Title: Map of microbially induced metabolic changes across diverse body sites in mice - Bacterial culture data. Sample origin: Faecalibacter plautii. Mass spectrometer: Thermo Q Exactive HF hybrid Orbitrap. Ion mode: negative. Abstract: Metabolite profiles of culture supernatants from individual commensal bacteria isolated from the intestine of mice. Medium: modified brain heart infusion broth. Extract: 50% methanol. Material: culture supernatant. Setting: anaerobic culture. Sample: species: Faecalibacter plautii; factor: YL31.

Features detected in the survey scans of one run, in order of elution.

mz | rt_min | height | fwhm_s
218.102 | 3.26 | 5.5e4 | 17
186.954 | 3.26 | 3.3e4 | 3
146.927 | 3.26 | 1.8e4 | 3
251.921 | 3.26 | 1.7e4 | 22
400.887 | 3.26 | 1.5e4 | 7
144.959 | 3.27 | 1.0e5 | 17
117.919 | 3.27 | 5.8e4 | 10
201.858 | 3.27 | 5.7e4 | 8
312.835 | 3.27 | 5.1e4 | 18
356.861 | 3.27 | 4.0e4 | 10
236.816 | 3.27 | 3.2e4 | 7
117.019 | 3.27 | 2.8e4 | 44
198.863 | 3.27 | 2.5e4 | 12
343.892 | 3.27 | 2.1e4 | 11
128.928 | 3.27 | 2.0e4 | 10
152.961 | 3.27 | 2.0e4 | 38
145.926 | 3.27 | 1.9e4 | 34
288.874 | 3.27 | 1.6e4 | 8
232.824 | 3.27 | 1.2e4 | 5
145.959 | 3.27 | 1.1e4 | 19
142.928 | 3.28 | 9.8e4 | 31
146.921 | 3.28 | 5.4e4 | 32
214.108 | 3.28 | 5.4e4 | 7
244.847 | 3.28 | 5.1e4 | 8
235.819 | 3.28 | 2.9e4 | 6
297.732 | 3.28 | 2.6e4 | 7
89.017 | 3.28 | 2.4e4 | 7
89.018 | 3.28 | 2.2e4 | 3
295.735 | 3.28 | 2.1e4 | 8
372.092 | 3.28 | 1.7e4 | 11
115.897 | 3.28 | 1.5e4 | 9
299.729 | 3.28 | 1.5e4 | 5
323.052 | 3.28 | 1.4e4 | 9
333.081 | 3.29 | 5.6e4 | 10
241.118 | 3.29 | 4.7e4 | 18
377.107 | 3.29 | 4.4e4 | 10
194.905 | 3.29 | 2.8e4 | 25
89.017 | 3.29 | 2.4e4 | 5
89.028 | 3.29 | 2.3e4 | 7
182.988 | 3.29 | 2.0e4 | 6
351.787 | 3.29 | 1.5e4 | 13
202.856 | 3.29 | 1.4e4 | 9
199.850 | 3.29 | 1.2e4 | 12
125.024 | 3.29 | 1.1e4 | 8
256.936 | 3.30 | 4.2e4 | 24
89.030 | 3.30 | 3.2e4 | 10
349.789 | 3.30 | 1.8e4 | 8
89.249 | 3.30 | 1.3e4 | 14
174.933 | 3.30 | 1.2e4 | 11
88.800 | 3.30 | 1.1e4 | 6
89.017 | 3.31 | 2.6e4 | 4
263.771 | 3.31 | 1.1e4 | 10
143.034 | 3.32 | 1.1e4 | 12
89.008 | 3.33 | 8.5e4 | 3
89.031 | 3.33 | 2.6e4 | 5
293.074 | 3.33 | 2.0e4 | 6
100.952 | 3.34 | 4.1e4 | 10
250.107 | 3.34 | 3.7e4 | 8
89.019 | 3.34 | 3.3e4 | 12
102.937 | 3.34 | 3.2e4 | 18
337.100 | 3.34 | 2.6e4 | 9
310.103 | 3.34 | 2.4e4 | 10
276.106 | 3.34 | 2.2e4 | 11
309.108 | 3.34 | 2.1e4 | 14
146.927 | 3.34 | 1.9e4 | 8
263.102 | 3.34 | 1.6e4 | 11
451.182 | 3.34 | 1.5e4 | 7
231.966 | 3.34 | 1.4e4 | 38
315.118 | 3.36 | 7.3e4 | 9
204.050 | 3.36 | 4.0e4 | 6
230.102 | 3.36 | 3.2e4 | 8
353.134 | 3.36 | 2.5e4 | 14
261.063 | 3.36 | 2.4e4 | 11
279.058 | 3.36 | 1.9e4 | 7
318.069 | 3.36 | 1.8e4 | 8
332.085 | 3.36 | 1.3e4 | 9
229.118 | 3.36 | 1.1e4 | 17
144.955 | 3.36 | 1.1e4 | 4
323.085 | 3.37 | 2.6e4 | 8
243.043 | 3.37 | 1.6e4 | 7
437.166 | 3.37 | 1.5e4 | 7
325.139 | 3.37 | 1.2e4 | 16
89.009 | 3.38 | 7.5e4 | 4
167.055 | 3.38 | 1.8e4 | 13
89.030 | 3.39 | 3.0e4 | 6
115.943 | 3.39 | 1.6e4 | 11
144.955 | 3.39 | 1.2e4 | 10
68.014 | 3.40 | 8.7e4 | 7
206.048 | 3.40 | 1.8e4 | 8
100.926 | 3.41 | 3.6e4 | 4
89.019 | 3.41 | 2.6e4 | 6
89.031 | 3.41 | 2.5e4 | 6
214.090 | 3.42 | 5.4e4 | 8
100.914 | 3.42 | 3.1e4 | 8
100.952 | 3.42 | 2.8e4 | 10
411.879 | 3.42 | 1.6e4 | 20
325.100 | 3.42 | 1.6e4 | 8
298.103 | 3.42 | 1.4e4 | 9
115.897 | 3.42 | 1.3e4 | 5
169.097 | 3.42 | 1.3e4 | 8
83.025 | 3.43 | 6.0e4 | 13
109.999 | 3.45 | 3.2e4 | 5
250.071 | 3.45 | 1.6e4 | 10
115.944 | 3.45 | 1.1e4 | 11
243.097 | 3.46 | 6.0e4 | 7
329.134 | 3.46 | 4.5e4 | 14
212.055 | 3.46 | 3.6e4 | 9
121.981 | 3.46 | 3.1e4 | 6
89.018 | 3.46 | 2.4e4 | 3
89.029 | 3.46 | 2.0e4 | 5
215.885 | 3.46 | 1.9e4 | 16
107.956 | 3.46 | 1.8e4 | 7
100.952 | 3.50 | 3.0e4 | 6
157.025 | 3.50 | 2.9e4 | 7
158.045 | 3.50 | 2.0e4 | 7
289.742 | 3.50 | 1.4e4 | 12
273.108 | 3.50 | 1.1e4 | 7
156.102 | 3.50 | 1.1e4 | 6
226.829 | 3.51 | 6.3e4 | 8
224.802 | 3.51 | 5.9e4 | 9
318.736 | 3.51 | 4.3e4 | 11
89.030 | 3.51 | 2.5e4 | 3
187.022 | 3.51 | 1.6e4 | 27
380.712 | 3.51 | 1.3e4 | 8
216.087 | 3.51 | 1.3e4 | 8
351.079 | 3.51 | 1.1e4 | 7
247.809 | 3.52 | 4.2e4 | 9
266.063 | 3.52 | 3.7e4 | 7
220.813 | 3.52 | 3.4e4 | 16
89.031 | 3.52 | 2.6e4 | 8
249.807 | 3.52 | 2.0e4 | 9
226.801 | 3.52 | 1.9e4 | 11
287.745 | 3.52 | 1.9e4 | 7
330.165 | 3.52 | 1.8e4 | 9
144.045 | 3.52 | 1.4e4 | 11
196.810 | 3.52 | 1.2e4 | 25
89.009 | 3.53 | 1.1e5 | 4
227.959 | 3.54 | 1.3e4 | 10
240.134 | 3.55 | 6.3e4 | 9
232.974 | 3.55 | 5.2e4 | 20
160.061 | 3.55 | 4.9e4 | 7
195.811 | 3.55 | 3.8e4 | 25
59.996 | 3.55 | 3.1e4 | 5
100.914 | 3.55 | 2.8e4 | 5
213.888 | 3.55 | 2.4e4 | 36
89.031 | 3.55 | 2.3e4 | 5
346.103 | 3.55 | 1.6e4 | 6
276.111 | 3.55 | 1.5e4 | 7
246.846 | 3.55 | 1.4e4 | 38
157.870 | 3.55 | 1.4e4 | 4
100.946 | 3.55 | 1.2e4 | 6
98.949 | 3.56 | 5.1e4 | 4
89.030 | 3.56 | 2.6e4 | 5
89.019 | 3.56 | 2.5e4 | 5
89.017 | 3.56 | 1.6e4 | 10
185.949 | 3.56 | 1.1e4 | 11
373.100 | 3.56 | 1.1e4 | 5
146.927 | 3.57 | 1.8e4 | 22
96.960 | 3.59 | 9.0e4 | 5
124.954 | 3.59 | 5.0e4 | 5
90.028 | 3.59 | 1.6e4 | 5
362.134 | 3.59 | 1.4e4 | 10
274.118 | 3.59 | 1.3e4 | 11
245.971 | 3.60 | 3.0e4 | 15
220.064 | 3.60 | 2.1e4 | 6
243.080 | 3.60 | 2.0e4 | 9
59.013 | 3.60 | 1.5e4 | 12
89.006 | 3.60 | 1.1e4 | 29
117.928 | 3.61 | 6.1e4 | 18
129.019 | 3.61 | 6.1e4 | 6
132.900 | 3.61 | 5.3e4 | 7
97.931 | 3.61 | 2.6e4 | 30
257.818 | 3.61 | 1.1e4 | 7
139.944 | 3.62 | 7.0e4 | 33
184.934 | 3.62 | 6.1e4 | 10
100.952 | 3.62 | 3.5e4 | 9
174.076 | 3.62 | 2.9e4 | 7
173.045 | 3.62 | 1.5e4 | 10
225.956 | 3.62 | 1.1e4 | 19
229.951 | 3.63 | 1.1e5 | 30
187.041 | 3.63 | 4.1e4 | 8
199.977 | 3.63 | 3.0e4 | 14
318.108 | 3.63 | 1.9e4 | 12
89.030 | 3.63 | 1.7e4 | 4
413.120 | 3.63 | 1.4e4 | 8
102.019 | 3.64 | 5.4e4 | 19
173.962 | 3.64 | 3.8e4 | 20
118.926 | 3.64 | 2.1e4 | 113
156.951 | 3.64 | 1.7e4 | 8
397.092 | 3.64 | 1.6e4 | 4
109.933 | 3.64 | 1.3e4 | 9
83.930 | 3.64 | 1.2e4 | 12
230.951 | 3.64 | 1.2e4 | 23
181.939 | 3.65 | 2.6e4 | 12
89.029 | 3.65 | 1.8e4 | 13
144.959 | 3.66 | 3.6e4 | 5
90.028 | 3.66 | 1.6e4 | 9
89.040 | 3.67 | 8.0e4 | 2
150.991 | 3.67 | 7.3e4 | 7
399.150 | 3.67 | 2.1e4 | 6
151.040 | 3.67 | 1.2e4 | 6
148.952 | 3.68 | 7.0e4 | 12
108.020 | 3.68 | 7.0e4 | 12
107.025 | 3.68 | 3.9e4 | 6
311.085 | 3.68 | 3.3e4 | 10
174.040 | 3.68 | 2.9e4 | 8
325.125 | 3.68 | 2.2e4 | 7
263.124 | 3.68 | 2.1e4 | 8
306.069 | 3.68 | 2.0e4 | 7
89.031 | 3.68 | 2.0e4 | 8
339.039 | 3.68 | 1.8e4 | 5
155.082 | 3.68 | 1.7e4 | 9
200.068 | 3.68 | 1.5e4 | 6
298.996 | 3.68 | 1.4e4 | 10
373.171 | 3.68 | 1.4e4 | 6
151.012 | 3.68 | 1.3e4 | 7
248.956 | 3.68 | 1.1e4 | 12
94.004 | 3.69 | 8.7e4 | 14
267.059 | 3.69 | 3.4e4 | 8
100.952 | 3.69 | 3.2e4 | 7
272.103 | 3.69 | 2.6e4 | 10
258.108 | 3.69 | 2.5e4 | 6
188.981 | 3.69 | 1.8e4 | 13
284.087 | 3.69 | 1.7e4 | 9
294.976 | 3.69 | 1.4e4 | 9
257.030 | 3.69 | 1.4e4 | 8
347.107 | 3.69 | 1.2e4 | 6
148.991 | 3.69 | 1.1e4 | 5
219.012 | 3.70 | 7.1e4 | 12
258.023 | 3.70 | 4.8e4 | 13
208.984 | 3.70 | 3.9e4 | 11
351.104 | 3.70 | 3.6e4 | 6
251.950 | 3.70 | 2.5e4 | 12
379.134 | 3.70 | 2.2e4 | 10
364.980 | 3.70 | 2.1e4 | 7
245.092 | 3.70 | 1.9e4 | 6
318.937 | 3.70 | 1.9e4 | 12
388.125 | 3.70 | 1.8e4 | 5
248.923 | 3.70 | 1.5e4 | 12
221.053 | 3.70 | 1.4e4 | 9
289.103 | 3.70 | 1.3e4 | 9
182.045 | 3.70 | 1.3e4 | 6
415.043 | 3.70 | 1.2e4 | 5
422.116 | 3.70 | 1.1e4 | 9
173.007 | 3.71 | 1.1e5 | 12
303.058 | 3.71 | 1.1e5 | 7
236.092 | 3.71 | 9.5e4 | 6
89.008 | 3.71 | 9.3e4 | 6
325.040 | 3.71 | 9.0e4 | 8
241.057 | 3.71 | 6.3e4 | 12
296.955 | 3.71 | 5.8e4 | 12
155.034 | 3.71 | 5.8e4 | 6
232.931 | 3.71 | 5.2e4 | 69
337.958 | 3.71 | 4.2e4 | 12
396.000 | 3.71 | 3.5e4 | 14
373.086 | 3.71 | 3.0e4 | 8
100.914 | 3.71 | 2.6e4 | 13
89.030 | 3.71 | 2.1e4 | 14
279.012 | 3.71 | 2.0e4 | 14
341.014 | 3.71 | 1.8e4 | 8
436.131 | 3.71 | 1.7e4 | 10
138.055 | 3.71 | 1.4e4 | 8
210.981 | 3.71 | 1.3e4 | 12
231.043 | 3.72 | 1.4e4 | 8
222.810 | 3.73 | 2.0e4 | 5
89.008 | 3.74 | 9.6e4 | 8
340.981 | 3.74 | 3.4e4 | 12
314.055 | 3.74 | 1.7e4 | 6
237.045 | 3.74 | 1.6e4 | 12
119.036 | 3.74 | 1.6e4 | 6
398.101 | 3.74 | 1.3e4 | 6
286.927 | 3.74 | 1.3e4 | 14
187.002 | 3.74 | 1.2e4 | 12
116.035 | 3.76 | 7.3e4 | 10
151.060 | 3.76 | 6.4e4 | 7
89.031 | 3.76 | 1.6e4 | 16
151.038 | 3.76 | 1.2e4 | 7
306.093 | 3.77 | 3.1e4 | 33
89.040 | 3.78 | 3.2e4 | 4
259.058 | 3.78 | 1.6e4 | 15
222.810 | 3.79 | 5.5e4 | 3
617.226 | 3.79 | 2.4e4 | 14
367.149 | 3.79 | 1.7e4 | 8
89.029 | 3.79 | 1.7e4 | 5
227.959 | 3.79 | 1.2e4 | 4
89.040 | 3.80 | 9.1e4 | 7
143.034 | 3.80 | 8.1e4 | 11
223.081 | 3.80 | 5.8e4 | 6
159.899 | 3.80 | 2.3e4 | 24
337.204 | 3.80 | 1.1e4 | 4
158.900 | 3.81 | 1.0e5 | 15
215.103 | 3.81 | 5.1e4 | 7
313.113 | 3.81 | 3.6e4 | 17
231.076 | 3.81 | 2.6e4 | 8
300.039 | 3.81 | 1.7e4 | 7
89.019 | 3.81 | 1.7e4 | 11
285.054 | 3.81 | 1.6e4 | 6
266.826 | 3.81 | 1.6e4 | 4
247.108 | 3.81 | 1.3e4 | 8
171.040 | 3.81 | 1.1e4 | 9
157.013 | 3.82 | 1.8e4 | 5
147.029 | 3.84 | 1.4e4 | 7
90.028 | 3.84 | 1.1e4 | 18
93.045 | 3.85 | 9.3e4 | 9
93.009 | 3.85 | 8.5e4 | 12
264.071 | 3.85 | 7.8e4 | 26
230.066 | 3.85 | 2.9e4 | 5
272.871 | 3.85 | 2.0e4 | 7
227.959 | 3.85 | 1.8e4 | 7
308.097 | 3.85 | 1.6e4 | 15
89.017 | 3.85 | 1.6e4 | 8
70.030 | 3.85 | 1.5e4 | 7
274.868 | 3.85 | 1.2e4 | 7
159.077 | 3.87 | 1.1e5 | 5
270.941 | 3.87 | 3.1e4 | 73
226.829 | 3.87 | 2.7e4 | 21
176.874 | 3.87 | 2.3e4 | 21
249.062 | 3.87 | 1.9e4 | 9
309.173 | 3.87 | 1.8e4 | 4
224.936 | 3.87 | 1.2e4 | 20
225.914 | 3.87 | 1.1e4 | 18
283.102 | 3.88 | 4.2e4 | 10
229.047 | 3.88 | 2.4e4 | 9
299.033 | 3.88 | 2.4e4 | 3
266.826 | 3.89 | 4.0e4 | 5
193.071 | 3.90 | 1.2e4 | 10
156.066 | 3.91 | 3.1e4 | 9
290.862 | 3.91 | 2.6e4 | 9
325.118 | 3.91 | 2.4e4 | 6
300.119 | 3.91 | 2.4e4 | 9
246.064 | 3.91 | 1.3e4 | 9
325.103 | 3.91 | 1.1e4 | 6
183.969 | 3.91 | 1.1e4 | 25
256.093 | 3.93 | 5.1e4 | 8
293.178 | 3.93 | 3.7e4 | 4
249.807 | 3.93 | 3.5e4 | 8
169.989 | 3.93 | 2.7e4 | 9
240.080 | 3.93 | 1.5e4 | 9
89.019 | 3.93 | 1.4e4 | 28
97.968 | 3.93 | 1.3e4 | 6
245.815 | 3.93 | 1.3e4 | 6
289.831 | 3.94 | 7.1e4 | 3
206.854 | 3.94 | 5.3e4 | 5
155.906 | 3.94 | 5.2e4 | 24
182.874 | 3.94 | 4.4e4 | 9
183.847 | 3.94 | 3.7e4 | 7
262.833 | 3.94 | 3.4e4 | 3
229.860 | 3.94 | 3.3e4 | 3
196.097 | 3.94 | 3.0e4 | 6
245.817 | 3.94 | 2.9e4 | 6
201.926 | 3.94 | 2.9e4 | 5
268.821 | 3.94 | 2.6e4 | 3
185.844 | 3.94 | 2.5e4 | 5
297.065 | 3.94 | 2.4e4 | 9
259.901 | 3.94 | 2.4e4 | 4
214.934 | 3.94 | 2.1e4 | 9
121.913 | 3.94 | 2.1e4 | 4
239.827 | 3.94 | 2.1e4 | 5
274.857 | 3.94 | 2.0e4 | 3
313.868 | 3.94 | 1.9e4 | 5
203.905 | 3.94 | 1.9e4 | 4
343.081 | 3.94 | 1.8e4 | 5
179.879 | 3.94 | 1.8e4 | 6
285.839 | 3.94 | 1.7e4 | 3
211.091 | 3.94 | 1.6e4 | 9
258.924 | 3.94 | 1.3e4 | 9
183.885 | 3.94 | 1.2e4 | 4
297.934 | 3.94 | 1.1e4 | 15
114.056 | 3.96 | 8.6e4 | 7
89.009 | 3.96 | 8.2e4 | 9
222.810 | 3.96 | 6.1e4 | 11
236.894 | 3.96 | 2.3e4 | 16
344.065 | 3.96 | 1.5e4 | 6
277.103 | 3.96 | 1.3e4 | 9
218.818 | 3.96 | 1.3e4 | 6
251.851 | 3.96 | 1.2e4 | 7
216.087 | 3.97 | 4.3e4 | 6
276.053 | 3.97 | 4.0e4 | 5
304.046 | 3.97 | 2.2e4 | 7
260.020 | 3.97 | 2.1e4 | 8
318.894 | 3.97 | 1.8e4 | 8
89.031 | 3.97 | 1.1e4 | 9
286.092 | 3.97 | 1.1e4 | 7
187.072 | 3.98 | 6.6e4 | 10
113.035 | 3.98 | 4.5e4 | 10
184.072 | 3.98 | 4.2e4 | 8
119.034 | 3.98 | 3.5e4 | 41
291.957 | 3.98 | 2.9e4 | 6
143.046 | 3.98 | 2.8e4 | 7
316.897 | 3.98 | 2.6e4 | 8
131.034 | 3.98 | 2.2e4 | 43
238.032 | 3.98 | 2.2e4 | 8
264.086 | 3.98 | 1.7e4 | 5
354.871 | 3.98 | 1.4e4 | 7
229.118 | 3.98 | 1.3e4 | 10
265.147 | 3.99 | 6.6e4 | 5
128.071 | 3.99 | 1.2e4 | 6
157.871 | 4.00 | 3.3e4 | 4
116.920 | 4.01 | 1.0e5 | 25
146.045 | 4.01 | 5.4e4 | 7
